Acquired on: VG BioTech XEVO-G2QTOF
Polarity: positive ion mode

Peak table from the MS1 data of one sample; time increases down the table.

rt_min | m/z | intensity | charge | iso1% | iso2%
6.33 | 567.227 | 1.2e2 | - | - | -
6.33 | 182.987 | 1.1e2 | - | - | -
6.34 | 90.508 | 2.2e2 | - | - | -
6.34 | 535.231 | 1.1e2 | - | - | -
6.34 | 110.020 | 3.4e2 | - | - | -
6.34 | 147.933 | 1.1e2 | - | - | -
6.35 | 102.032 | 1.4e2 | - | - | -
6.35 | 295.217 | 1.4e2 | - | - | -
6.35 | 186.982 | 1.3e2 | - | - | -
6.35 | 506.313 | 2.9e2 | - | - | -
6.35 | 527.236 | 2.4e2 | - | - | -
6.35 | 188.956 | 2.0e2 | - | - | -
6.35 | 156.988 | 1.2e2 | - | - | -
6.36 | 171.138 | 1.4e2 | - | - | -
6.36 | 135.118 | 1.1e2 | - | - | -
6.36 | 171.098 | 1.4e2 | - | - | -
6.36 | 534.337 | 3.0e2 | 1 | 44 | -
6.36 | 471.276 | 2.8e2 | - | - | -
6.36 | 295.223 | 2.7e2 | - | - | -
6.36 | 293.200 | 1.4e2 | - | - | -
6.37 | 453.268 | 2.8e2 | - | - | -
6.37 | 267.174 | 1.8e2 | - | - | -
6.37 | 223.989 | 1.3e2 | - | - | -
6.37 | 154.990 | 1.2e2 | - | - | -
6.37 | 186.957 | 2.6e2 | - | - | -
6.37 | 506.303 | 1.9e2 | - | - | -
6.37 | 112.519 | 1.4e2 | - | - | -
6.37 | 295.231 | 1.3e2 | - | - | -
6.37 | 182.984 | 1.3e2 | - | - | -
6.37 | 453.253 | 1.8e2 | - | - | -
6.37 | 506.317 | 1.3e2 | - | - | -
6.38 | 285.172 | 1.6e2 | - | - | -
6.38 | 139.991 | 1.1e2 | - | - | -
6.38 | 158.001 | 2.6e2 | - | - | -
6.38 | 185.155 | 2.1e2 | - | - | -
6.38 | 504.284 | 1.2e2 | - | - | -
6.38 | 173.114 | 1.2e2 | - | - | -
6.39 | 283.163 | 3.2e2 | - | - | -
6.39 | 451.245 | 2.7e2 | 1 | 37 | -
6.39 | 275.195 | 2.1e2 | - | - | -
6.39 | 367.183 | 1.7e2 | - | - | -
6.39 | 130.963 | 1.7e2 | - | - | -
6.39 | 504.300 | 2.7e2 | - | - | -
6.39 | 469.251 | 1.6e2 | - | - | -
6.39 | 125.095 | 1.5e2 | - | - | -
6.39 | 433.242 | 1.4e2 | - | - | -
6.39 | 209.152 | 1.2e2 | - | - | -
6.39 | 149.927 | 1.2e2 | - | - | -
6.39 | 469.260 | 2.7e2 | 1 | 22 | -
6.39 | 148.060 | 1.3e2 | - | - | -
6.42 | 102.033 | 1.4e2 | - | - | -
6.42 | 453.261 | 1.2e2 | - | - | -
6.42 | 533.224 | 1.1e2 | - | - | -
6.42 | 139.987 | 2.2e2 | - | - | -
6.42 | 742.383 | 1.5e2 | - | - | -
6.42 | 295.221 | 1.2e2 | - | - | -
6.42 | 157.119 | 1.1e2 | - | - | -
6.42 | 580.323 | 1.5e2 | - | - | -
6.43 | 153.126 | 2.2e2 | - | - | -
6.43 | 283.179 | 1.3e2 | - | - | -
6.43 | 283.173 | 1.7e2 | - | - | -
6.43 | 186.953 | 1.7e2 | - | - | -
6.43 | 147.928 | 1.1e2 | - | - | -
6.44 | 128.953 | 1.6e2 | - | - | -
6.44 | 184.981 | 1.3e2 | - | - | -
6.44 | 128.949 | 2.9e2 | - | - | -
6.44 | 156.989 | 1.8e2 | - | - | -
6.44 | 169.084 | 1.5e2 | - | - | -
6.44 | 149.931 | 1.3e2 | - | - | -
6.44 | 147.932 | 1.8e2 | - | - | -
6.44 | 169.126 | 1.1e2 | - | - | -
6.45 | 515.222 | 2.8e2 | - | - | -
6.45 | 130.966 | 3.0e2 | - | - | -
6.45 | 190.958 | 1.4e2 | - | - | -
6.45 | 130.048 | 1.3e2 | - | - | -
6.46 | 246.152 | 2.1e2 | - | - | -
6.46 | 186.982 | 2.0e2 | - | - | -
6.46 | 90.505 | 3.5e2 | - | - | -
6.46 | 153.127 | 3.1e2 | - | - | -
6.47 | 223.989 | 1.7e2 | - | - | -
6.47 | 169.972 | 1.7e2 | - | - | -
6.48 | 153.124 | 2.2e2 | - | - | -
6.48 | 141.983 | 1.2e2 | - | - | -
6.48 | 246.150 | 1.7e2 | - | - | -
6.48 | 295.222 | 1.5e2 | - | - | -
6.48 | 199.179 | 1.3e2 | - | - | -
6.48 | 293.211 | 1.1e2 | - | - | -
6.48 | 135.115 | 1.1e2 | - | - | -
6.49 | 439.287 | 1.6e2 | - | - | -
6.49 | 94.044 | 1.5e2 | - | - | -
6.49 | 148.058 | 1.3e2 | - | - | -
6.49 | 197.153 | 1.1e2 | - | - | -
6.49 | 186.981 | 1.7e2 | - | - | -
6.49 | 188.956 | 1.5e2 | - | - | -
6.49 | 163.037 | 1.4e2 | - | - | -
6.49 | 110.521 | 1.1e2 | - | - | -
6.50 | 125.097 | 1.3e2 | - | - | -
6.50 | 471.276 | 2.5e2 | - | - | -
6.50 | 89.505 | 1.4e2 | - | - | -
6.51 | 435.259 | 3.3e2 | 1 | 29 | -
6.51 | 184.984 | 3.0e2 | - | - | -
6.51 | 293.187 | 2.0e2 | - | - | -
6.51 | 195.992 | 1.6e2 | - | - | -
6.51 | 111.520 | 2.0e2 | - | - | -
6.51 | 534.346 | 1.6e2 | - | - | -
6.52 | 553.247 | 2.1e2 | - | - | -
6.52 | 267.172 | 1.5e2 | - | - | -
6.52 | 113.016 | 1.7e2 | - | - | -
6.53 | 471.269 | 3.3e2 | 1 | 33 | -
6.53 | 90.509 | 1.2e2 | - | - | -
6.53 | 437.268 | 1.7e2 | - | - | -
6.54 | 456.281 | 1.6e2 | - | - | -
6.54 | 609.210 | 1.6e2 | - | - | -
6.54 | 267.180 | 1.5e2 | - | - | -
6.54 | 453.264 | 2.3e2 | - | - | -
6.54 | 185.153 | 1.8e2 | - | - | -
6.54 | 488.310 | 1.6e2 | - | - | -
6.54 | 527.244 | 1.1e2 | - | - | -
6.54 | 183.138 | 1.1e2 | - | - | -
6.54 | 516.327 | 1.1e2 | - | - | -
6.55 | 188.956 | 1.7e2 | - | - | -
6.55 | 488.300 | 1.8e2 | - | - | -
6.55 | 535.245 | 1.8e2 | - | - | -
6.55 | 130.968 | 1.4e2 | - | - | -
6.55 | 223.983 | 1.4e2 | - | - | -
6.55 | 199.988 | 1.3e2 | - | - | -
6.56 | 154.990 | 1.2e2 | - | - | -
6.56 | 153.132 | 1.2e2 | - | - | -
6.56 | 141.982 | 1.2e2 | - | - | -
6.56 | 311.224 | 1.2e2 | - | - | -
6.56 | 128.948 | 1.1e2 | - | - | -
6.57 | 453.267 | 1.8e2 | 1 | 46 | -
6.57 | 190.959 | 1.6e2 | - | - | -
6.57 | 182.986 | 2.2e2 | - | - | -
6.58 | 169.978 | 2.8e2 | - | - | -
6.58 | 153.125 | 2.7e2 | - | - | -
6.60 | 163.039 | 1.5e2 | - | - | -
6.60 | 184.984 | 2.5e2 | - | - | -
6.61 | 156.989 | 2.2e2 | - | - | -
6.61 | 311.221 | 1.2e2 | - | - | -
6.61 | 90.510 | 1.2e2 | - | - | -
6.61 | 147.930 | 2.1e2 | - | - | -
6.61 | 199.991 | 1.7e2 | - | - | -
6.62 | 527.190 | 1.3e2 | - | - | -
6.62 | 223.989 | 1.6e2 | - | - | -
6.62 | 435.251 | 1.6e2 | - | - | -
6.62 | 169.975 | 1.6e2 | - | - | -
6.62 | 169.086 | 1.3e2 | - | - | -
6.62 | 91.502 | 1.1e2 | - | - | -
6.63 | 295.230 | 1.4e2 | - | - | -
6.63 | 188.956 | 1.8e2 | - | - | -
6.63 | 223.992 | 1.7e2 | - | - | -
6.63 | 365.150 | 1.4e2 | - | - | -
6.63 | 527.201 | 1.7e2 | - | - | -
6.63 | 128.106 | 1.1e2 | - | - | -
6.64 | 190.956 | 2.0e2 | - | - | -
6.64 | 113.018 | 1.5e2 | - | - | -
6.64 | 135.116 | 1.4e2 | - | - | -
6.64 | 295.222 | 1.1e2 | - | - | -
6.66 | 184.986 | 3.0e2 | - | - | -
6.66 | 471.278 | 1.6e2 | - | - | -
6.66 | 163.042 | 1.5e2 | - | - | -
6.66 | 533.216 | 3.4e2 | - | - | -
6.66 | 183.136 | 1.4e2 | - | - | -
6.67 | 451.253 | 1.2e2 | - | - | -
6.67 | 128.954 | 1.2e2 | - | - | -
6.67 | 148.060 | 1.8e2 | - | - | -
6.67 | 195.993 | 1.2e2 | - | - | -
6.67 | 295.231 | 1.7e2 | - | - | -
6.67 | 453.269 | 1.3e2 | - | - | -
6.67 | 293.208 | 1.2e2 | - | - | -
6.68 | 90.509 | 2.1e2 | - | - | -
6.68 | 188.956 | 1.4e2 | - | - | -
6.68 | 186.982 | 1.7e2 | - | - | -
6.68 | 163.038 | 1.1e2 | - | - | -
6.68 | 199.987 | 1.1e2 | - | - | -
6.69 | 169.979 | 2.6e2 | - | - | -
6.69 | 533.231 | 2.3e2 | - | - | -
6.69 | 171.992 | 1.9e2 | - | - | -
6.69 | 157.122 | 1.4e2 | - | - | -
6.69 | 156.991 | 1.9e2 | - | - | -
6.69 | 182.964 | 1.1e2 | - | - | -
6.70 | 788.334 | 1.6e2 | - | - | -
6.70 | 113.016 | 1.6e2 | - | - | -
6.70 | 154.990 | 1.5e2 | - | - | -
6.71 | 750.373 | 2.4e2 | - | - | -
6.71 | 169.086 | 2.4e2 | - | - | -
6.71 | 102.032 | 1.2e2 | - | - | -
6.71 | 551.231 | 1.1e2 | - | - | -
6.71 | 295.227 | 1.8e2 | - | - | -
6.71 | 487.278 | 1.2e2 | - | - | -
6.71 | 766.401 | 3.3e2 | 1 | 47 | -
6.71 | 749.349 | 1.6e2 | - | - | -
6.71 | 787.315 | 1.4e2 | - | - | -
6.72 | 148.058 | 2.0e2 | - | - | -
6.72 | 405.277 | 1.9e2 | - | - | -
6.72 | 182.986 | 1.5e2 | - | - | -
6.72 | 91.504 | 1.3e2 | - | - | -
6.72 | 751.366 | 1.2e2 | - | - | -
6.72 | 195.993 | 1.3e2 | - | - | -
6.73 | 169.976 | 2.9e2 | - | - | -
6.73 | 167.140 | 1.4e2 | - | - | -
6.73 | 112.518 | 1.2e2 | - | - | -
6.73 | 535.235 | 1.1e2 | - | - | -
6.74 | 90.506 | 2.4e2 | - | - | -
6.74 | 130.964 | 1.6e2 | - | - | -
6.74 | 153.125 | 2.0e2 | - | - | -
6.74 | 186.984 | 1.3e2 | - | - | -
6.74 | 424.281 | 1.2e2 | - | - | -
6.75 | 517.223 | 1.3e2 | - | - | -
6.75 | 140.993 | 1.1e2 | - | - | -
6.75 | 184.986 | 2.9e2 | - | - | -
6.75 | 517.237 | 1.7e2 | - | - | -
6.76 | 128.952 | 2.3e2 | - | - | -
6.76 | 182.984 | 1.8e2 | - | - | -
6.79 | 185.149 | 1.2e2 | - | - | -
6.79 | 431.220 | 1.2e2 | - | - | -
6.79 | 469.255 | 2.2e2 | - | - | -
6.79 | 433.233 | 1.8e2 | - | - | -
6.79 | 265.158 | 1.3e2 | - | - | -
6.79 | 147.932 | 1.2e2 | - | - | -
6.80 | 186.987 | 1.2e2 | - | - | -
6.80 | 163.042 | 1.1e2 | - | - | -
6.80 | 283.169 | 2.6e2 | - | - | -
6.80 | 186.959 | 1.7e2 | - | - | -
6.80 | 154.990 | 1.6e2 | - | - | -
6.80 | 467.239 | 1.5e2 | - | - | -
6.80 | 228.198 | 1.4e2 | - | - | -
6.80 | 158.001 | 1.3e2 | - | - | -
6.80 | 435.257 | 1.3e2 | - | - | -
6.81 | 269.193 | 1.8e2 | - | - | -
6.81 | 130.967 | 1.7e2 | - | - | -
6.81 | 453.265 | 3.1e2 | - | - | -
6.82 | 111.522 | 2.5e2 | - | - | -
6.82 | 91.504 | 1.8e2 | - | - | -
6.82 | 467.252 | 1.3e2 | - | - | -
6.82 | 269.184 | 3.0e2 | - | - | -
6.82 | 126.971 | 1.1e2 | - | - | -
6.83 | 451.241 | 2.4e2 | - | - | -
6.83 | 139.987 | 2.4e2 | - | - | -
6.83 | 171.132 | 1.3e2 | - | - | -
6.83 | 186.956 | 2.7e2 | - | - | -
6.83 | 171.148 | 1.3e2 | - | - | -
6.83 | 646.332 | 1.2e2 | - | - | -
6.83 | 149.130 | 1.2e2 | - | - | -
6.83 | 527.233 | 1.1e2 | - | - | -
6.84 | 437.268 | 3.3e2 | 1 | 42 | -
6.84 | 490.317 | 2.6e2 | - | - | -
6.84 | 153.126 | 1.4e2 | - | - | -
6.84 | 455.274 | 1.1e2 | - | - | -
6.84 | 149.930 | 1.2e2 | - | - | -
6.84 | 488.308 | 1.5e2 | - | - | -
6.84 | 646.357 | 1.2e2 | - | - | -
6.85 | 184.987 | 3.1e2 | - | - | -
6.85 | 139.983 | 1.7e2 | - | - | -
6.85 | 102.033 | 1.4e2 | - | - | -
6.85 | 186.979 | 1.3e2 | - | - | -
6.85 | 295.228 | 3.2e2 | - | - | -
6.85 | 90.505 | 2.4e2 | - | - | -
6.85 | 269.192 | 2.3e2 | - | - | -
6.85 | 283.180 | 1.4e2 | - | - | -
6.85 | 195.989 | 1.2e2 | - | - | -
6.85 | 490.311 | 1.6e2 | - | - | -
6.86 | 293.208 | 1.8e2 | - | - | -
6.86 | 109.099 | 1.2e2 | - | - | -
6.86 | 155.103 | 1.4e2 | - | - | -
6.87 | 434.229 | 3.4e2 | - | - | -
6.87 | 534.347 | 1.2e2 | - | - | -
6.89 | 691.373 | 3.5e2 | - | - | -
6.89 | 304.126 | 3.1e2 | - | - | -
6.89 | 1018.606 | 2.8e2 | - | - | -
6.89 | 284.103 | 2.5e2 | - | - | -
6.89 | 266.631 | 2.3e2 | - | - | -
6.91 | 509.259 | 2.7e2 | - | - | -
6.91 | 415.227 | 2.1e2 | - | - | -
6.91 | 181.123 | 2.0e2 | - | - | -
6.91 | 518.304 | 1.4e2 | - | - | -
6.91 | 275.118 | 1.1e2 | - | - | -
6.95 | 282.603 | 2.4e2 | - | - | -
6.95 | 90.502 | 1.6e2 | - | - | -
6.95 | 185.151 | 1.3e2 | - | - | -
6.95 | 190.955 | 1.2e2 | - | - | -
6.96 | 102.031 | 1.8e2 | - | - | -
6.96 | 156.991 | 1.4e2 | - | - | -
6.96 | 89.505 | 1.6e2 | - | - | -
6.96 | 110.017 | 1.4e2 | - | - | -
6.97 | 158.002 | 1.4e2 | - | - | -
6.97 | 182.983 | 1.3e2 | - | - | -
6.98 | 163.042 | 1.3e2 | - | - | -
6.98 | 89.502 | 1.2e2 | - | - | -
6.98 | 533.333 | 2.0e2 | 1 | 24 | -
6.98 | 91.503 | 1.4e2 | - | - | -
6.98 | 171.989 | 1.1e2 | - | - | -
6.99 | 169.980 | 1.1e2 | - | - | -
6.99 | 239.165 | 1.1e2 | - | - | -
6.99 | 110.021 | 3.5e2 | - | - | -
6.99 | 90.507 | 2.6e2 | - | - | -
6.99 | 147.928 | 1.3e2 | - | - | -
6.99 | 471.272 | 1.2e2 | - | - | -
7.00 | 183.136 | 2.0e2 | - | - | -
7.00 | 113.060 | 1.3e2 | - | - | -
7.00 | 112.520 | 1.3e2 | - | - | -
7.00 | 301.185 | 1.2e2 | - | - | -
7.00 | 111.520 | 3.0e2 | - | - | -
7.00 | 139.988 | 2.1e2 | - | - | -
7.00 | 185.156 | 1.5e2 | - | - | -
7.00 | 156.989 | 1.4e2 | - | - | -
7.01 | 184.985 | 3.3e2 | - | - | -
7.01 | 516.339 | 2.9e2 | - | - | -
7.01 | 301.174 | 1.3e2 | - | - | -
7.01 | 223.063 | 2.8e2 | - | - | -
7.01 | 90.503 | 1.9e2 | - | - | -
7.01 | 295.236 | 1.7e2 | - | - | -
7.01 | 211.174 | 1.3e2 | - | - | -
7.02 | 435.253 | 3.3e2 | - | - | -
7.02 | 488.296 | 2.5e2 | - | - | -
7.02 | 453.273 | 1.4e2 | - | - | -
7.02 | 149.929 | 1.4e2 | - | - | -
7.02 | 295.231 | 1.4e2 | - | - | -
7.02 | 148.060 | 2.0e2 | - | - | -
7.02 | 509.240 | 1.9e2 | - | - | -
7.02 | 163.040 | 1.3e2 | - | - | -
7.02 | 130.966 | 1.3e2 | - | - | -
7.03 | 436.254 | 1.8e2 | - | - | -
7.03 | 265.156 | 1.3e2 | - | - | -
7.03 | 267.175 | 2.6e2 | - | - | -
7.03 | 417.247 | 1.6e2 | - | - | -
7.03 | 182.987 | 1.4e2 | - | - | -
7.03 | 517.327 | 1.2e2 | - | - | -
7.04 | 516.330 | 2.7e2 | - | - | -
7.04 | 171.141 | 1.3e2 | - | - | -
7.04 | 195.993 | 1.3e2 | - | - | -
7.05 | 130.969 | 1.6e2 | - | - | -
7.05 | 89.503 | 1.5e2 | - | - | -
7.05 | 182.984 | 1.4e2 | - | - | -
7.05 | 130.051 | 1.1e2 | - | - | -
7.05 | 186.958 | 2.3e2 | - | - | -
7.05 | 186.981 | 1.6e2 | - | - | -
7.06 | 199.168 | 1.4e2 | - | - | -
7.06 | 141.983 | 1.9e2 | - | - | -
7.06 | 131.533 | 1.1e2 | - | - | -
7.07 | 163.035 | 1.2e2 | - | - | -
7.08 | 214.090 | 2.8e2 | - | - | -
7.08 | 182.963 | 1.4e2 | - | - | -
7.10 | 199.165 | 1.5e2 | - | - | -
7.11 | 89.507 | 1.1e2 | - | - | -
7.11 | 113.016 | 2.1e2 | - | - | -
7.11 | 171.992 | 2.1e2 | - | - | -
7.11 | 158.003 | 1.8e2 | - | - | -
7.12 | 113.059 | 1.6e2 | - | - | -
7.12 | 141.987 | 1.2e2 | - | - | -
7.12 | 285.184 | 2.5e2 | - | - | -
7.12 | 186.957 | 2.0e2 | - | - | -
7.13 | 169.082 | 1.4e2 | - | - | -
7.13 | 147.929 | 1.2e2 | - | - | -
7.13 | 185.158 | 1.6e2 | - | - | -
7.13 | 255.155 | 1.5e2 | - | - | -
7.13 | 110.521 | 1.2e2 | - | - | -
7.14 | 156.991 | 1.5e2 | - | - | -
7.14 | 131.534 | 1.1e2 | - | - | -
7.15 | 182.959 | 1.5e2 | - | - | -
7.15 | 130.047 | 1.1e2 | - | - | -
7.15 | 453.263 | 1.8e2 | - | - | -
7.15 | 128.952 | 1.4e2 | - | - | -
7.15 | 184.986 | 3.5e2 | - | - | -
7.15 | 148.060 | 1.1e2 | - | - | -
7.16 | 139.988 | 2.6e2 | - | - | -
7.16 | 171.144 | 1.5e2 | - | - | -
7.16 | 199.168 | 2.3e2 | - | - | -
7.16 | 195.990 | 1.4e2 | - | - | -
7.16 | 211.167 | 1.2e2 | - | - | -
7.16 | 471.279 | 1.1e2 | - | - | -
7.17 | 186.980 | 2.3e2 | - | - | -
7.17 | 471.273 | 1.7e2 | - | - | -
7.17 | 102.034 | 1.4e2 | - | - | -
7.17 | 130.963 | 1.4e2 | - | - | -
7.17 | 435.254 | 1.7e2 | - | - | -
7.18 | 171.102 | 2.5e2 | - | - | -
7.18 | 301.179 | 1.2e2 | - | - | -
7.18 | 435.246 | 2.1e2 | - | - | -
7.18 | 534.346 | 1.4e2 | - | - | -
7.18 | 295.232 | 1.4e2 | - | - | -
7.18 | 506.318 | 1.3e2 | - | - | -
7.18 | 185.152 | 2.2e2 | - | - | -
7.18 | 527.246 | 1.4e2 | - | - | -
7.18 | 167.142 | 1.3e2 | - | - | -
7.18 | 171.990 | 1.3e2 | - | - | -
7.19 | 90.507 | 1.9e2 | - | - | -
7.19 | 188.956 | 1.5e2 | - | - | -
7.20 | 110.022 | 2.8e2 | - | - | -
7.20 | 147.930 | 1.5e2 | - | - | -
7.20 | 223.992 | 1.3e2 | - | - | -
7.20 | 211.171 | 1.2e2 | - | - | -
7.20 | 154.992 | 1.1e2 | - | - | -
7.20 | 130.967 | 1.6e2 | - | - | -
7.21 | 223.985 | 1.6e2 | - | - | -
7.21 | 199.165 | 1.3e2 | - | - | -
7.21 | 182.957 | 1.1e2 | - | - | -
7.21 | 253.217 | 1.3e2 | - | - | -
7.21 | 163.041 | 1.2e2 | - | - | -
